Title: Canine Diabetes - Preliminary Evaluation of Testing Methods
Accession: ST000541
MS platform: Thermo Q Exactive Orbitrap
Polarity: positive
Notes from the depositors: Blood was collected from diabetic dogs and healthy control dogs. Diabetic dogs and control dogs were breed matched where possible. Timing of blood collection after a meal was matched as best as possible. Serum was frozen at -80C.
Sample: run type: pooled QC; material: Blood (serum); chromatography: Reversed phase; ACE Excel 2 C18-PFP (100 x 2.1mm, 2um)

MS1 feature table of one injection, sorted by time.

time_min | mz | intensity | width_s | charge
0.20 | 143.070 | 8.2e5 | 31 | 1
0.20 | 88.039 | 3.6e5 | 26 | -
0.20 | 181.158 | 1.6e5 | 26 | -
0.20 | 160.096 | 1.6e5 | 22 | -
0.20 | 93.070 | 1.3e5 | 19 | -
0.20 | 202.143 | 1.1e5 | 26 | -
0.20 | 157.086 | 7.9e5 | 32 | -
0.20 | 107.085 | 2.4e5 | 20 | -
0.20 | 199.132 | 1.9e5 | 32 | -
0.20 | 73.028 | 1.6e5 | 26 | -
0.20 | 195.099 | 1.1e5 | 25 | -
0.21 | 169.122 | 5.4e5 | 31 | -
0.21 | 123.080 | 3.4e5 | 31 | -
0.21 | 103.039 | 3.3e5 | 30 | -
0.21 | 107.049 | 3.0e5 | 17 | -
0.21 | 167.143 | 3.0e5 | 29 | -
0.21 | 121.101 | 2.3e5 | 28 | -
0.21 | 197.153 | 1.8e5 | 32 | -
0.21 | 104.034 | 1.8e5 | 30 | -
0.21 | 159.138 | 1.6e5 | 31 | -
0.21 | 158.081 | 1.4e5 | 25 | -
0.21 | 188.128 | 1.3e5 | 22 | -
0.21 | 102.091 | 8.6e5 | 32 | -
0.21 | 100.039 | 3.7e5 | 33 | -
0.22 | 153.091 | 5.9e5 | 32 | 1
0.22 | 167.106 | 3.8e5 | 31 | -
0.22 | 183.138 | 3.1e5 | 31 | -
0.22 | 137.096 | 2.5e5 | 32 | -
0.22 | 149.036 | 2.4e5 | 20 | -
0.22 | 149.132 | 1.2e5 | 30 | -
0.22 | 145.086 | 3.4e5 | 30 | -
0.22 | 116.107 | 3.3e5 | 32 | -
0.22 | 155.070 | 2.8e5 | 31 | -
0.22 | 145.122 | 2.7e5 | 31 | -
0.22 | 171.148 | 1.8e5 | 34 | -
0.22 | 142.094 | 1.4e5 | 26 | -
0.23 | 173.080 | 1.3e5 | 33 | -
0.23 | 117.055 | 8.0e5 | 32 | -
0.23 | 199.169 | 5.2e5 | 32 | -
0.23 | 117.091 | 3.3e5 | 30 | -
0.23 | 173.117 | 2.0e5 | 31 | -
0.23 | 200.972 | 1.3e5 | 33 | -
0.23 | 227.200 | 1.2e5 | 32 | -
0.23 | 181.084 | 1.5e5 | 26 | -
0.24 | 151.148 | 1.6e5 | 25 | -
0.24 | 183.101 | 1.5e5 | 32 | -
0.24 | 129.055 | 8.1e5 | 31 | -
0.24 | 159.101 | 2.9e5 | 31 | -
0.24 | 131.974 | 1.9e5 | 32 | -
0.24 | 125.023 | 1.7e5 | 31 | -
0.24 | 118.050 | 1.6e5 | 31 | -
0.24 | 179.068 | 1.2e5 | 24 | -
0.24 | 127.039 | 2.9e5 | 32 | -
0.25 | 102.021 | 1.2e5 | 24 | -
0.25 | 131.106 | 3.1e5 | 31 | -
0.25 | 141.054 | 2.6e5 | 31 | -
0.25 | 130.050 | 2.2e5 | 28 | -
0.26 | 163.052 | 1.4e5 | 21 | -
0.26 | 197.189 | 1.1e5 | 29 | -
0.26 | 174.148 | 1.0e5 | 21 | -
0.27 | 132.065 | 1.2e5 | 31 | -
0.28 | 215.164 | 1.3e5 | 30 | -
0.28 | 142.962 | 1.3e5 | 6 | -
0.28 | 152.947 | 1.2e5 | 28 | -
0.29 | 115.039 | 5.4e5 | 30 | -
0.29 | 159.065 | 1.3e5 | 31 | -
0.29 | 173.153 | 1.1e5 | 30 | -
0.30 | 193.083 | 1.0e5 | 24 | -
0.33 | 157.993 | 1.4e5 | 22 | -
0.34 | 142.962 | 1.5e5 | 11 | -
0.38 | 123.044 | 3.4e5 | 31 | -
0.39 | 120.077 | 1.7e5 | 28 | -
0.43 | 141.977 | 1.2e5 | 25 | -
0.44 | 149.940 | 1.4e5 | 27 | -
0.55 | 165.045 | 1.3e5 | 2 | -
0.55 | 167.977 | 1.3e5 | 28 | -
0.55 | 153.956 | 1.0e5 | 22 | -
0.55 | 144.023 | 8.0e5 | 2 | -
0.55 | 171.034 | 3.9e5 | 2 | -
0.55 | 204.026 | 2.7e5 | 2 | 1
0.55 | 250.955 | 2.0e5 | 2 | -
0.55 | 149.014 | 1.8e5 | 2 | -
0.55 | 209.005 | 1.8e5 | 2 | -
0.55 | 194.042 | 1.7e5 | 2 | -
0.55 | 161.997 | 1.6e5 | 2 | -
0.55 | 156.974 | 1.2e5 | 3 | -
0.55 | 162.045 | 1.1e5 | 2 | -
0.55 | 174.985 | 8.5e5 | 2 | -
0.55 | 134.003 | 6.6e5 | 2 | -
0.55 | 179.060 | 5.8e5 | 2 | -
0.55 | 162.034 | 5.6e5 | 2 | -
0.55 | 124.019 | 5.5e5 | 2 | -
0.55 | 149.002 | 5.1e5 | 2 | -
0.55 | 121.007 | 4.3e5 | 2 | -
0.55 | 222.960 | 4.0e5 | 2 | -
0.55 | 139.018 | 2.8e5 | 3 | -
0.55 | 116.966 | 2.7e5 | 22 | -
0.55 | 152.013 | 2.7e5 | 2 | -
0.55 | 119.040 | 2.4e5 | 2 | -
0.55 | 216.011 | 2.3e5 | 3 | -
0.55 | 88.981 | 2.2e5 | 2 | -
0.55 | 201.992 | 2.1e5 | 2 | -
0.55 | 247.943 | 2.1e5 | 2 | -
0.55 | 163.018 | 1.4e5 | 2 | -
0.55 | 139.029 | 1.2e5 | 2 | -
0.56 | 184.969 | 8.2e5 | 2 | -
0.56 | 78.997 | 7.3e5 | 2 | -
0.56 | 207.985 | 5.2e5 | 2 | -
0.56 | 106.008 | 4.5e5 | 2 | -
0.56 | 199.029 | 3.7e5 | 2 | -
0.56 | 147.035 | 3.6e5 | 2 | -
0.56 | 116.976 | 2.9e5 | 2 | -
0.56 | 225.995 | 2.8e5 | 2 | -
0.56 | 190.029 | 2.5e5 | 2 | -
0.56 | 181.010 | 2.2e5 | 2 | -
0.56 | 179.990 | 2.1e5 | 2 | -
0.56 | 212.964 | 1.3e5 | 2 | -
0.56 | 179.013 | 1.2e5 | 2 | -
0.56 | 204.967 | 1.2e5 | 4 | -
0.56 | 202.980 | 1.4e5 | 2 | -
0.57 | 139.982 | 8.9e5 | 30 | -
0.57 | 231.970 | 1.9e5 | 4 | -
0.58 | 81.014 | 2.9e5 | 3 | -
0.58 | 208.954 | 1.8e5 | 4 | -
0.58 | 123.503 | 1.6e5 | 2 | -
0.58 | 164.948 | 1.3e5 | 15 | -
0.58 | 106.476 | 5.9e5 | 2 | -
0.58 | 126.937 | 1.9e5 | 2 | -
0.58 | 102.989 | 7.0e5 | 2 | -
0.58 | 114.497 | 6.8e5 | 2 | -
0.58 | 151.005 | 6.2e5 | 2 | -
0.58 | 169.045 | 5.8e5 | 2 | -
0.58 | 132.998 | 3.8e5 | 2 | -
0.58 | 91.024 | 3.5e5 | 3 | -
0.58 | 101.528 | 3.5e5 | 3 | -
0.58 | 190.002 | 2.9e5 | 3 | -
0.58 | 220.929 | 2.9e5 | 2 | -
0.58 | 83.037 | 2.7e5 | 2 | -
0.58 | 116.053 | 2.6e5 | 29 | -
0.58 | 119.482 | 2.3e5 | 2 | -
0.58 | 152.907 | 2.2e5 | 2 | -
0.58 | 255.944 | 2.0e5 | 2 | -
0.58 | 144.947 | 2.0e5 | 2 | -
0.58 | 187.986 | 1.8e5 | 3 | -
0.58 | 98.972 | 1.7e5 | 2 | -
0.58 | 116.002 | 1.7e5 | 2 | -
0.58 | 134.997 | 1.6e5 | 2 | -
0.58 | 199.913 | 1.5e5 | 2 | -
0.58 | 106.963 | 1.4e5 | 2 | -
0.58 | 111.976 | 1.4e5 | 2 | -
0.58 | 163.965 | 1.3e5 | 26 | -
0.58 | 211.002 | 1.2e5 | 3 | -
0.58 | 142.959 | 1.2e5 | 3 | -
0.58 | 104.030 | 1.1e5 | 2 | -
0.58 | 114.531 | 1.1e5 | 2 | -
0.59 | 145.035 | 9.1e5 | 3 | -
0.59 | 111.039 | 9.0e5 | 3 | -
0.59 | 180.901 | 9.0e5 | 2 | -
0.59 | 97.971 | 8.8e5 | 2 | -
0.59 | 106.976 | 8.3e5 | 2 | -
0.59 | 137.997 | 8.0e5 | 2 | -
0.59 | 138.497 | 7.9e5 | 2 | -
0.59 | 107.978 | 7.8e5 | 2 | -
0.59 | 167.963 | 7.4e5 | 2 | -
0.59 | 110.480 | 7.1e5 | 2 | -
0.59 | 99.003 | 6.7e5 | 3 | -
0.59 | 97.470 | 6.5e5 | 2 | -
0.59 | 190.979 | 6.3e5 | 2 | -
0.59 | 148.502 | 6.0e5 | 2 | -
0.59 | 130.994 | 5.3e5 | 2 | -
0.59 | 222.929 | 5.1e5 | 2 | -
0.59 | 203.033 | 4.7e5 | 3 | -
0.59 | 83.536 | 4.5e5 | 2 | -
0.59 | 97.991 | 4.5e5 | 3 | -
0.59 | 156.014 | 4.0e5 | 2 | -
0.59 | 192.976 | 3.9e5 | 2 | -
0.59 | 169.960 | 3.7e5 | 2 | -
0.59 | 129.979 | 3.7e5 | 2 | -
0.59 | 221.928 | 3.6e5 | 2 | -
0.59 | 214.917 | 3.4e5 | 2 | -
0.59 | 88.966 | 3.2e5 | 2 | -
0.59 | 137.496 | 3.2e5 | 2 | -
0.59 | 228.907 | 3.2e5 | 2 | -
0.59 | 94.045 | 3.0e5 | 2 | -
0.59 | 232.928 | 2.9e5 | 2 | -
0.59 | 171.959 | 2.9e5 | 2 | -
0.59 | 115.481 | 2.8e5 | 2 | -
0.59 | 82.022 | 2.7e5 | 2 | -
0.59 | 178.901 | 2.6e5 | 2 | -
0.59 | 240.940 | 2.5e5 | 2 | -
0.59 | 93.015 | 2.4e5 | 2 | -
0.59 | 233.966 | 2.3e5 | 2 | -
0.59 | 140.962 | 2.2e5 | 3 | -
0.59 | 70.514 | 2.1e5 | 2 | -
0.59 | 96.470 | 2.0e5 | 2 | -
0.59 | 312.860 | 2.0e5 | 2 | -
0.59 | 123.014 | 2.0e5 | 2 | -
0.59 | 142.989 | 2.0e5 | 2 | -
0.59 | 100.932 | 1.9e5 | 5 | -
0.59 | 132.903 | 1.9e5 | 2 | -
0.59 | 151.908 | 1.8e5 | 2 | -
0.59 | 174.025 | 1.7e5 | 2 | -
0.59 | 210.950 | 1.6e5 | 2 | -
0.59 | 273.954 | 1.6e5 | 2 | -
0.59 | 73.532 | 1.4e5 | 2 | -
0.59 | 177.957 | 1.3e5 | 3 | -
0.59 | 164.029 | 1.3e5 | 3 | -
0.59 | 238.939 | 1.3e5 | 2 | -
0.59 | 216.950 | 1.2e5 | 1 | -
0.59 | 113.529 | 1.2e5 | 3 | -
0.59 | 123.040 | 1.1e5 | 2 | -
0.59 | 151.983 | 1.1e5 | 2 | -
0.59 | 128.934 | 1.1e5 | 2 | -
0.59 | 151.949 | 7.7e5 | 2 | -
0.59 | 179.902 | 7.2e5 | 2 | -
0.59 | 126.998 | 7.2e5 | 3 | -
0.59 | 105.976 | 6.1e5 | 2 | -
0.59 | 86.993 | 5.6e5 | 2 | 1
0.59 | 153.948 | 5.5e5 | 2 | -
0.59 | 96.971 | 4.8e5 | 2 | -
0.59 | 79.520 | 4.4e5 | 3 | -
0.59 | 93.984 | 4.3e5 | 2 | -
0.59 | 115.981 | 3.7e5 | 2 | -
0.59 | 102.535 | 3.6e5 | 3 | -
0.59 | 97.534 | 3.0e5 | 2 | -
0.59 | 88.525 | 3.0e5 | 3 | -
0.59 | 91.524 | 2.7e5 | 2 | -
0.59 | 194.974 | 2.5e5 | 2 | -
0.59 | 132.981 | 2.2e5 | 2 | -
0.59 | 111.995 | 2.2e5 | 2 | -
0.59 | 135.994 | 2.2e5 | 2 | -
0.59 | 114.981 | 2.2e5 | 2 | -
0.59 | 104.523 | 2.2e5 | 2 | -
0.59 | 105.476 | 2.0e5 | 2 | -
0.59 | 135.494 | 2.0e5 | 2 | -
0.59 | 100.024 | 1.9e5 | 2 | -
0.59 | 271.916 | 1.8e5 | 3 | -
0.59 | 104.008 | 1.8e5 | 2 | -
0.59 | 106.539 | 1.7e5 | 3 | -
0.59 | 199.996 | 1.6e5 | 3 | -
0.59 | 90.020 | 1.6e5 | 3 | -
0.59 | 88.521 | 1.5e5 | 3 | -
0.59 | 154.497 | 1.4e5 | 2 | -
0.59 | 239.938 | 1.4e5 | 2 | -
0.59 | 86.962 | 1.3e5 | 2 | -
0.59 | 114.988 | 1.2e5 | 2 | -
0.59 | 142.977 | 1.1e5 | 3 | -
0.59 | 104.071 | 1.1e5 | 2 | -
0.59 | 171.006 | 1.1e5 | 2 | -
0.59 | 146.944 | 1.1e5 | 2 | -
0.59 | 198.912 | 1.1e5 | 1 | -
0.59 | 94.521 | 1.1e5 | 2 | -
0.59 | 102.518 | 1.1e5 | 3 | -
0.59 | 171.043 | 1.1e5 | 1 | -
0.59 | 139.999 | 4.2e5 | 2 | -
0.59 | 163.045 | 3.6e5 | 3 | -
0.59 | 136.495 | 3.2e5 | 2 | -
0.59 | 125.486 | 3.1e5 | 2 | -
0.59 | 100.029 | 3.0e5 | 3 | -
0.59 | 140.029 | 3.0e5 | 3 | -
0.59 | 153.908 | 2.8e5 | 2 | -
0.59 | 173.030 | 2.7e5 | 2 | -
0.59 | 91.542 | 2.6e5 | 2 | -
0.59 | 147.989 | 2.5e5 | 2 | -
0.59 | 88.465 | 2.4e5 | 2 | -
0.59 | 128.487 | 2.2e5 | 2 | -
0.59 | 173.929 | 1.9e5 | 2 | -
0.59 | 105.492 | 1.9e5 | 2 | -
0.59 | 168.024 | 1.6e5 | 3 | -
0.59 | 195.968 | 1.5e5 | 3 | -
0.59 | 77.957 | 1.4e5 | 2 | -
0.59 | 150.505 | 1.3e5 | 2 | -
0.59 | 158.971 | 1.2e5 | 4 | -
0.59 | 283.262 | 1.1e5 | 27 | -
0.60 | 136.953 | 6.6e5 | 19 | -
0.60 | 177.979 | 4.0e5 | 27 | -
0.60 | 144.982 | 3.0e5 | 2 | -
0.60 | 144.992 | 2.8e5 | 3 | -
0.60 | 146.980 | 1.3e5 | 3 | -
0.60 | 169.976 | 1.3e5 | 3 | -
0.60 | 187.056 | 1.0e5 | 2 | -
0.60 | 139.963 | 5.9e5 | 25 | -
0.60 | 157.974 | 3.9e5 | 26 | -
0.60 | 187.964 | 1.1e5 | 17 | -
0.60 | 176.980 | 1.7e5 | 3 | -
0.60 | 157.992 | 1.0e5 | 1 | -
0.61 | 135.945 | 2.7e5 | 25 | -
0.61 | 193.989 | 1.2e5 | 4 | -
0.62 | 146.081 | 1.9e5 | 2 | -
0.62 | 127.080 | 1.9e5 | 2 | -
0.62 | 115.087 | 8.6e5 | 2 | -
0.63 | 136.973 | 6.4e5 | 3 | -
0.63 | 193.973 | 2.7e5 | 4 | -
0.63 | 152.946 | 2.2e5 | 4 | -
0.63 | 185.089 | 2.1e5 | 2 | -
0.63 | 155.079 | 1.9e5 | 2 | -
0.63 | 153.121 | 8.6e5 | 2 | 1
0.63 | 145.113 | 6.2e5 | 2 | -
0.63 | 154.984 | 4.8e5 | 3 | -
0.63 | 175.124 | 4.2e5 | 2 | -
0.63 | 204.960 | 3.4e5 | 3 | -
0.63 | 161.087 | 2.6e5 | 2 | -
0.63 | 175.103 | 2.0e5 | 2 | -
0.63 | 191.097 | 1.6e5 | 2 | -
0.64 | 159.129 | 5.0e5 | 2 | 1
0.64 | 197.127 | 2.1e5 | 2 | -
0.64 | 249.140 | 1.9e5 | 2 | -
0.64 | 227.137 | 1.8e5 | 2 | -
0.64 | 263.156 | 1.7e5 | 2 | -
0.64 | 211.142 | 1.6e5 | 2 | -
0.64 | 279.150 | 1.3e5 | 2 | -
0.64 | 272.947 | 1.3e5 | 3 | -
0.65 | 122.079 | 2.7e5 | 3 | -
0.65 | 262.991 | 2.4e5 | 2 | -
0.65 | 80.068 | 2.2e5 | 4 | -
0.65 | 106.078 | 1.5e5 | 3 | -
0.65 | 95.043 | 1.1e5 | 3 | -
0.65 | 157.047 | 1.1e5 | 3 | -
0.65 | 230.043 | 7.9e5 | 2 | -
0.65 | 299.031 | 7.3e5 | 2 | 1
0.65 | 351.044 | 7.1e5 | 2 | -
0.65 | 88.068 | 7.1e5 | 2 | -
0.65 | 210.977 | 7.0e5 | 2 | -
0.65 | 137.078 | 6.1e5 | 3 | -
0.65 | 135.099 | 6.1e5 | 3 | -
0.65 | 194.003 | 6.0e5 | 2 | -
0.65 | 149.115 | 5.6e5 | 3 | -
0.65 | 403.058 | 4.2e5 | 2 | -
0.65 | 126.016 | 3.7e5 | 2 | -
0.65 | 113.078 | 2.6e5 | 3 | -
0.65 | 246.016 | 2.6e5 | 2 | -
0.65 | 455.071 | 2.5e5 | 2 | -
0.65 | 507.085 | 2.2e5 | 2 | -
0.65 | 367.018 | 2.2e5 | 2 | -
0.65 | 315.004 | 2.2e5 | 2 | -
0.65 | 137.115 | 2.1e5 | 3 | -
0.65 | 116.029 | 2.1e5 | 2 | -
0.65 | 165.089 | 2.0e5 | 3 | -
0.65 | 542.124 | 1.9e5 | 2 | -
0.65 | 526.150 | 1.9e5 | 2 | -
0.65 | 213.068 | 1.8e5 | 2 | -
0.65 | 109.047 | 1.5e5 | 3 | -
0.65 | 204.082 | 1.5e5 | 2 | -
0.65 | 141.989 | 1.4e5 | 2 | -
0.65 | 559.099 | 1.4e5 | 1 | -
0.65 | 135.062 | 1.4e5 | 2 | -
0.65 | 419.031 | 1.4e5 | 2 | -
0.65 | 611.113 | 1.4e5 | 1 | -
0.65 | 152.992 | 1.4e5 | 2 | -
0.65 | 333.069 | 1.2e5 | 2 | -
0.65 | 698.166 | 1.2e5 | 1 | -
0.65 | 241.084 | 1.2e5 | 2 | -
0.65 | 108.074 | 1.2e5 | 3 | -
0.65 | 153.073 | 1.1e5 | 3 | -
0.65 | 663.125 | 1.1e5 | 1 | -
0.65 | 558.098 | 1.1e5 | 1 | -
0.65 | 266.082 | 8.8e5 | 2 | -
0.65 | 161.055 | 8.5e5 | 2 | -
0.65 | 371.110 | 8.5e5 | 2 | 1
0.65 | 387.084 | 8.2e5 | 2 | 1
0.65 | 318.096 | 8.0e5 | 2 | -
0.65 | 123.063 | 7.4e5 | 3 | -
0.65 | 282.056 | 6.5e5 | 2 | -
0.65 | 334.069 | 6.4e5 | 2 | -
0.65 | 121.083 | 5.9e5 | 3 | -
0.65 | 370.109 | 5.1e5 | 2 | -
0.65 | 439.098 | 4.9e5 | 2 | 1
0.65 | 423.124 | 4.9e5 | 2 | -
0.65 | 125.090 | 4.9e5 | 3 | -
0.65 | 386.083 | 4.6e5 | 2 | -
0.65 | 151.094 | 4.6e5 | 3 | -
0.65 | 107.068 | 4.0e5 | 3 | -
0.65 | 422.123 | 3.7e5 | 2 | -
0.65 | 165.109 | 3.6e5 | 3 | -
0.65 | 108.063 | 3.5e5 | 4 | -
0.65 | 438.097 | 3.4e5 | 2 | -
0.65 | 491.112 | 2.9e5 | 2 | -
0.65 | 350.043 | 2.9e5 | 2 | -
0.65 | 149.078 | 2.9e5 | 3 | -
0.65 | 152.069 | 2.9e5 | 2 | -
0.65 | 94.048 | 2.7e5 | 2 | -
0.65 | 475.138 | 2.7e5 | 2 | -
0.65 | 298.030 | 2.6e5 | 2 | -
0.65 | 177.028 | 2.6e5 | 2 | -
0.65 | 474.137 | 2.3e5 | 2 | -
0.65 | 543.125 | 2.2e5 | 2 | -
0.65 | 527.152 | 2.2e5 | 2 | -
0.65 | 123.099 | 2.2e5 | 3 | -
0.65 | 402.057 | 2.0e5 | 2 | -
0.65 | 177.110 | 2.0e5 | 3 | -
0.65 | 308.987 | 1.9e5 | 3 | -
0.65 | 108.099 | 1.9e5 | 3 | -
0.65 | 595.139 | 1.9e5 | 2 | -
0.65 | 153.054 | 1.9e5 | 21 | -
0.65 | 191.161 | 1.9e5 | 3 | -
0.65 | 265.081 | 1.8e5 | 2 | -
0.65 | 109.041 | 1.8e5 | 2 | -
0.65 | 83.022 | 1.8e5 | 3 | -
0.65 | 594.138 | 1.7e5 | 2 | -
0.65 | 317.095 | 1.7e5 | 2 | -
